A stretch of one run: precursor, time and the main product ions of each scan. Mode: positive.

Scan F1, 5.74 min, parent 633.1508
DOMINANT (> 40 %): 633.1511 | INTERMEDIATE (10–40 %): 373.1037 | MINOR (≤ 10 %): 181.9869 223.0648 299.0890 337.1035 355.0652 356.0761 357.0693 371.1046 372.1019 431.0857 447.1175 629.4377

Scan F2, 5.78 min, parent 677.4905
DOMINANT (> 40 %): 337.1073 365.1365 | INTERMEDIATE (10–40 %): 233.1751 338.1102 366.1394 | MINOR (≤ 10 %): 166.1279 175.1301 191.0026 204.1503 249.1391 291.2202 291.7209 367.1439 481.9683

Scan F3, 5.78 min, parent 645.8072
DOMINANT (> 40 %): 337.1062 | INTERMEDIATE (10–40 %): 108.0853 117.0913 391.3018 643.5969 | MINOR (≤ 10 %): 99.0768 137.1014 138.1124 166.1378 175.1273 367.2750 441.2116 643.4597 644.0173

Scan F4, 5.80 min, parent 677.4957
DOMINANT (> 40 %): 337.1048 365.1361 | INTERMEDIATE (10–40 %): 366.1431 | MINOR (≤ 10 %): 87.0396 133.0812 175.1280 233.1777 291.2284 302.2059 338.1102 367.1268 367.1498 439.3489 675.5137

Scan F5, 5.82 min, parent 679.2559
DOMINANT (> 40 %): 337.1049 365.1349 | INTERMEDIATE (10–40 %): 338.1060 366.1414 | MINOR (≤ 10 %): 108.0803 115.0751 117.0891 175.1311 205.1555 240.1471 325.1981 349.2660 366.0927 504.3443

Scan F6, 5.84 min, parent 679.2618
DOMINANT (> 40 %): 365.1346 | INTERMEDIATE (10–40 %): 337.1046 366.1403 | MINOR (≤ 10 %): 117.0930 145.0154 204.1582 283.2636 313.2059 338.1166 339.1100 362.1128 367.1431 676.5334 677.5123

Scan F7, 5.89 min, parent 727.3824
DOMINANT (> 40 %): 337.1062 | INTERMEDIATE (10–40 %): 117.0892 175.1347 338.1110 | MINOR (≤ 10 %): 186.1244 195.8015 215.1456 241.8193 244.1678 295.1574 339.1055 360.2428 465.3623 668.1203

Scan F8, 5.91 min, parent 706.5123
DOMINANT (> 40 %): 365.1387 | INTERMEDIATE (10–40 %): 117.0847 137.1040 166.1248 175.1302 176.1354 204.1557 233.1732 262.1927 337.1068 337.1355 366.1445 | MINOR (≤ 10 %): 291.2209 425.2986

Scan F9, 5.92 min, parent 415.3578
DOMINANT (> 40 %): 415.3605 | INTERMEDIATE (10–40 %): 413.2718 | MINOR (≤ 10 %): 160.1218 163.0977 175.1071 229.1631 273.2166 289.2616 353.1314 355.3134 369.3565 389.7872 395.9520 397.3523

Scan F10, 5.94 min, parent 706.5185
DOMINANT (> 40 %): 365.1327 | INTERMEDIATE (10–40 %): 166.1270 175.1322 233.1778 291.2182 337.1024 350.1358 425.3152 | MINOR (≤ 10 %): 118.0887 204.1509 232.1609 234.1761 307.2449 365.0527

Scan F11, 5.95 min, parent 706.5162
DOMINANT (> 40 %): 365.1350 | INTERMEDIATE (10–40 %): 117.0894 137.1109 175.1300 233.1731 262.1947 291.2177 366.1403 | MINOR (≤ 10 %): 262.7056 286.8216 299.2586 337.0927 649.5013 706.5134

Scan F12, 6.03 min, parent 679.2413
DOMINANT (> 40 %): 337.1050 365.1361 | INTERMEDIATE (10–40 %): 338.1079 366.1442 | MINOR (≤ 10 %): 135.1132 209.1399 219.0722 337.0668 352.8936 378.3850 409.2704 613.0169 676.7830 677.4800

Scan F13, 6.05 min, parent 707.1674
DOMINANT (> 40 %): 707.1693 | INTERMEDIATE (10–40 %): 365.1363 373.1051 | MINOR (≤ 10 %): 225.0650 297.0836 337.1003 355.0643 356.0710 357.0601 366.1406 371.0996 372.1020 431.0897 447.1156

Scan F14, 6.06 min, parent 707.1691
DOMINANT (> 40 %): 707.1667 | INTERMEDIATE (10–40 %): 365.1371 | MINOR (≤ 10 %): 225.0430 285.0096 299.0507 337.1003 357.0738 366.1407 372.1002 373.1005 374.0930 429.0843 431.0874 447.1223

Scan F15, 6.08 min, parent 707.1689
DOMINANT (> 40 %): 365.1389 707.1701 | INTERMEDIATE (10–40 %): 366.1406 | MINOR (≤ 10 %): 298.0882 299.0701 355.0585 361.0183 366.9907 372.0836 429.0745 445.1201 447.1122 665.4427 666.7178

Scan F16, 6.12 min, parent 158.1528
DOMINANT (> 40 %): 158.1552 | INTERMEDIATE (10–40 %): 102.0942 115.9619 117.9583 | MINOR (≤ 10 %): 81.0683

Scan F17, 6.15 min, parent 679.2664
DOMINANT (> 40 %): 337.1048 365.1393 | INTERMEDIATE (10–40 %): 338.1097 366.1377 | MINOR (≤ 10 %): 132.9617 190.8989 310.3281 367.1553 368.1227 525.3384 622.0267 642.4572 677.4974 677.7002

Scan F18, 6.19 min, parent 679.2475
DOMINANT (> 40 %): 337.1076 365.1376 | INTERMEDIATE (10–40 %): 366.1436 | MINOR (≤ 10 %): 153.0895 206.1391 235.1652 338.1067 380.2451 493.8270 604.3858 610.4346 642.4415 675.5383 677.1143

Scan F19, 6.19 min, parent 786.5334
DOMINANT (> 40 %): 783.5429 786.5399 | INTERMEDIATE (10–40 %): 337.1073 338.1040 365.1489 560.5436 | MINOR (≤ 10 %): 179.0009 273.1852 313.1954 323.0347 337.1637 349.0363 654.0142 783.8716

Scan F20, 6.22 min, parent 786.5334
DOMINANT (> 40 %): 786.5388 | INTERMEDIATE (10–40 %): 233.1759 441.2608 721.9872 783.5428 | MINOR (≤ 10 %): 108.0822 209.1049 215.1764 278.9152 330.8555 425.3586 446.9330 666.4066 782.4243

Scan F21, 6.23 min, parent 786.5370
DOMINANT (> 40 %): 786.5435 | INTERMEDIATE (10–40 %): 284.9843 349.2442 444.9982 531.7039 663.4774 783.5444 783.8888 784.2184 | MINOR (≤ 10 %): 173.1114 229.1206 441.0132 469.2747 575.5435

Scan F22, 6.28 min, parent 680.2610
DOMINANT (> 40 %): 365.1368 | INTERMEDIATE (10–40 %): 337.1026 366.1378 | MINOR (≤ 10 %): 290.1562 338.1096 339.1121 367.1451 380.7457 390.2964

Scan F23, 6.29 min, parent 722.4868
DOMINANT (> 40 %): 175.1310 607.3895 663.4467 664.4546 | INTERMEDIATE (10–40 %): 108.0827 117.0892 383.1460 495.2714 496.2690 551.3278 552.3277 608.3910 665.4678 685.4370

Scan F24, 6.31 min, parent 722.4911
DOMINANT (> 40 %): 663.4567 664.4542 | INTERMEDIATE (10–40 %): 99.0755 108.0821 495.2672 496.2868 551.3292 552.3301 607.3903 608.3894 685.4384 | MINOR (≤ 10 %): 117.0865 175.1292 439.2030

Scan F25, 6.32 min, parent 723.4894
DOMINANT (> 40 %): 607.3929 663.4546 | INTERMEDIATE (10–40 %): 495.2712 551.3293 608.3964 664.4561 665.4617 685.4401 686.4455 | MINOR (≤ 10 %): 175.1317 439.2036 496.2685 552.3381 609.4047

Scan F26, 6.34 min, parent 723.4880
DOMINANT (> 40 %): 663.4553 664.4562 | INTERMEDIATE (10–40 %): 439.2024 495.2635 551.3318 607.3922 608.3958 665.4609 685.4354 | MINOR (≤ 10 %): 117.0896 496.2738 552.3299 686.4372 687.4288

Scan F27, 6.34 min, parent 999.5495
DOMINANT (> 40 %): 337.1052 | INTERMEDIATE (10–40 %): 338.1076 685.4370 | MINOR (≤ 10 %): 157.1175 175.0977 175.1268 233.1718 291.7085 339.1117 445.3314 683.2798 686.4393 687.4154 861.0681

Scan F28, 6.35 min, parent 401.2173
DOMINANT (> 40 %): 352.6795 367.9983 378.0026 | INTERMEDIATE (10–40 %): 115.9647 353.1823 353.6802 354.1762 379.0016 399.3166 | MINOR (≤ 10 %): 101.0910 163.0731 327.9879 368.9992 399.2519

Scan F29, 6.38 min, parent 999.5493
DOMINANT (> 40 %): 337.1049 | INTERMEDIATE (10–40 %): 338.1092 685.4356 | MINOR (≤ 10 %): 101.0880 175.1238 195.0981 233.1739 262.1863 339.1085 339.1414 686.4363 687.4493

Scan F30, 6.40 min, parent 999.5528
DOMINANT (> 40 %): 337.1053 | INTERMEDIATE (10–40 %): 338.1075 685.4284 | MINOR (≤ 10 %): 166.1270 175.1369 233.1734 291.2144 320.2361 339.1247 465.1766 531.9154 686.4338 687.4415 893.0846

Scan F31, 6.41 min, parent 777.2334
DOMINANT (> 40 %): 223.0660 355.0711 371.0988 372.1010 429.0941 | INTERMEDIATE (10–40 %): 233.1748 299.0627 356.0717 357.0710 359.0200 373.0931 445.1209 446.1256 663.4476

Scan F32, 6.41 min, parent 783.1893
DOMINANT (> 40 %): 781.1875 783.1865 | INTERMEDIATE (10–40 %): 357.0719 | MINOR (≤ 10 %): 108.0839 123.0903 195.1472 225.0751 283.0462 337.1182 359.0773 372.1083 447.1174 663.0428 663.4614

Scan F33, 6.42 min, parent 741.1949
DOMINANT (> 40 %): 299.0610 503.1076 | INTERMEDIATE (10–40 %): 149.0425 239.0920 281.0477 300.0646 355.0708 359.0263 360.0337 361.0292 429.0888 430.0914 504.1077 505.1097

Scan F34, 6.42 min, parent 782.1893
DOMINANT (> 40 %): 663.4607 782.1901 | INTERMEDIATE (10–40 %): 208.9902 299.0691 337.1078 355.0734 356.0720 357.0719 371.0764 372.1051 373.1001 379.6899 447.1341 607.3937

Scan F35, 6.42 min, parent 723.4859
DOMINANT (> 40 %): 607.3913 663.4525 664.4556 | INTERMEDIATE (10–40 %): 495.2696 551.3339 552.3248 608.3967 665.4629 685.4341 | MINOR (≤ 10 %): 328.0798 439.2025 496.2667 685.3797 686.4460

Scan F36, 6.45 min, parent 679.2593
DOMINANT (> 40 %): 365.1375 | INTERMEDIATE (10–40 %): 337.1061 366.1361 | MINOR (≤ 10 %): 159.1415 175.1299 243.0959 293.2047 338.1034 344.9103 367.1335 409.2742 607.3974 663.4415 664.4644

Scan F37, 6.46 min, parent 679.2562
DOMINANT (> 40 %): 337.1075 365.1355 | INTERMEDIATE (10–40 %): 338.1070 366.1399 | MINOR (≤ 10 %): 151.1473 247.9881 267.8396 305.8670 363.2435 365.0845 367.1457 429.1469 607.3978 663.4625

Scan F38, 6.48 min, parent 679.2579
DOMINANT (> 40 %): 337.1055 365.1369 | INTERMEDIATE (10–40 %): 338.1089 366.1396 | MINOR (≤ 10 %): 87.0388 215.1465 230.8774 244.1731 248.1693 267.1742 291.0145 328.1907 663.4542

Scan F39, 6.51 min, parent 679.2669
DOMINANT (> 40 %): 337.1048 365.1372 | INTERMEDIATE (10–40 %): 366.1399 | MINOR (≤ 10 %): 101.0940 177.1110 186.1254 302.7096 304.0634 338.1122 367.1376 367.2534 663.4647 677.4446

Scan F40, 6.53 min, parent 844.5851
DOMINANT (> 40 %): 337.1030 844.5750 | INTERMEDIATE (10–40 %): 108.0826 118.0952 181.0597 273.0450 282.1737 302.2322 485.3875 523.2564 593.8809 679.2607 698.9777 794.5978

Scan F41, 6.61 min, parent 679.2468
DOMINANT (> 40 %): 337.1052 365.1357 | INTERMEDIATE (10–40 %): 338.1067 366.1394 | MINOR (≤ 10 %): 196.1458 315.0454 339.1097 365.0794 367.1404 367.1733 438.7833 633.4457 676.7757 677.4465

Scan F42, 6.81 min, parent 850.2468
DOMINANT (> 40 %): 355.0699 371.1021 | INTERMEDIATE (10–40 %): 223.0599 224.0665 297.0851 299.0571 356.0725 372.1052 373.1024 445.1162 446.1267 503.1057 504.1020 577.1171

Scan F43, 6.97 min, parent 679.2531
DOMINANT (> 40 %): 337.1050 365.1374 | INTERMEDIATE (10–40 %): 338.1076 366.1415 | MINOR (≤ 10 %): 309.2770 338.1610 367.1759

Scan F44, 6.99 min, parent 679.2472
DOMINANT (> 40 %): 337.1073 365.1377 | INTERMEDIATE (10–40 %): 338.1078 366.1381 | MINOR (≤ 10 %): 111.0183 115.9699 117.0507 306.9481 339.0904 367.1474 663.4329

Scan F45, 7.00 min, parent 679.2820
DOMINANT (> 40 %): 337.1042 365.1377 | INTERMEDIATE (10–40 %): 366.1386 | MINOR (≤ 10 %): 308.0637 335.0774 338.1084 364.9838 365.1934 367.1409 568.4869 569.3043 578.0468

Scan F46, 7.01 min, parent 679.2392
DOMINANT (> 40 %): 337.1047 365.1379 | INTERMEDIATE (10–40 %): 366.1402 | MINOR (≤ 10 %): 99.0366 225.0045 306.9638 338.1041 339.1127 367.1366 625.3505

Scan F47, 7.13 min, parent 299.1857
DOMINANT (> 40 %): 299.1837 | INTERMEDIATE (10–40 %): 283.1723 | MINOR (≤ 10 %): 89.0531 137.1319 142.0601 178.9976 179.1410 208.0327 211.9949 223.1306 242.2056 260.8397 279.1937 297.2057

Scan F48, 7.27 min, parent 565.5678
DOMINANT (> 40 %): 565.5711 | INTERMEDIATE (10–40 %): 133.0941 237.1117 282.2794 299.3123 309.3329 310.3159 311.3125 327.3331 328.0483 337.1047 523.4666 | MINOR (≤ 10 %): 113.0639 350.2068

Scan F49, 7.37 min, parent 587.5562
DOMINANT (> 40 %): 587.5504 | INTERMEDIATE (10–40 %): 585.4543 586.0401 | MINOR (≤ 10 %): 175.1390 221.1485 245.9356 306.7963 315.2694 337.1030 411.9649 482.9265 490.0824 521.7215 558.0023

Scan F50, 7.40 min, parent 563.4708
DOMINANT (> 40 %): 282.2803 310.3123 | INTERMEDIATE (10–40 %): 209.1142 237.1106 281.2981 283.2821 293.1706 299.3063 309.3311 311.3138 327.3348 563.4713 | MINOR (≤ 10 %): 191.1068 294.1840

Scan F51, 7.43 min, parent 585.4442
DOMINANT (> 40 %): 585.4431 | INTERMEDIATE (10–40 %): 90.9694 108.0807 145.9929 146.0226 187.9287 203.0892 247.8818 276.9954 280.8150 363.9033 477.9905 531.0156 582.3196

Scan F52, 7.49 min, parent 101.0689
DOMINANT (> 40 %): 101.0690 | MINOR (≤ 10 %): 88.9952

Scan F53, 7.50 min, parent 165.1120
DOMINANT (> 40 %): 165.1103 | INTERMEDIATE (10–40 %): 83.0569 124.0869 148.0845 | MINOR (≤ 10 %): 82.0586 123.0765 125.0827 132.0668 136.0846 138.1045 147.0882 147.8615

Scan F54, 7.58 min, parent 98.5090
DOMINANT (> 40 %): 87.0009 96.0048 | INTERMEDIATE (10–40 %): 77.9943 | MINOR (≤ 10 %): 90.9433 97.0068

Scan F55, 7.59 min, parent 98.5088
DOMINANT (> 40 %): 87.0011 96.0053 | INTERMEDIATE (10–40 %): 90.9428 97.0069 | MINOR (≤ 10 %): 74.9291 88.0006 88.9502

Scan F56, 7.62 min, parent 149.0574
DOMINANT (> 40 %): 149.0581 | INTERMEDIATE (10–40 %): 128.9374 130.9617 | MINOR (≤ 10 %): 90.8975 105.0284 110.0052 113.9477 117.9340 117.9491 125.9578 132.9038 137.9943 142.9547 143.9198

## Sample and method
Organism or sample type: Homo sapiens
Mass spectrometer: maXis
Clinical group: healthy
Material: feces
Dataset: DrugMetabolism
MassIVE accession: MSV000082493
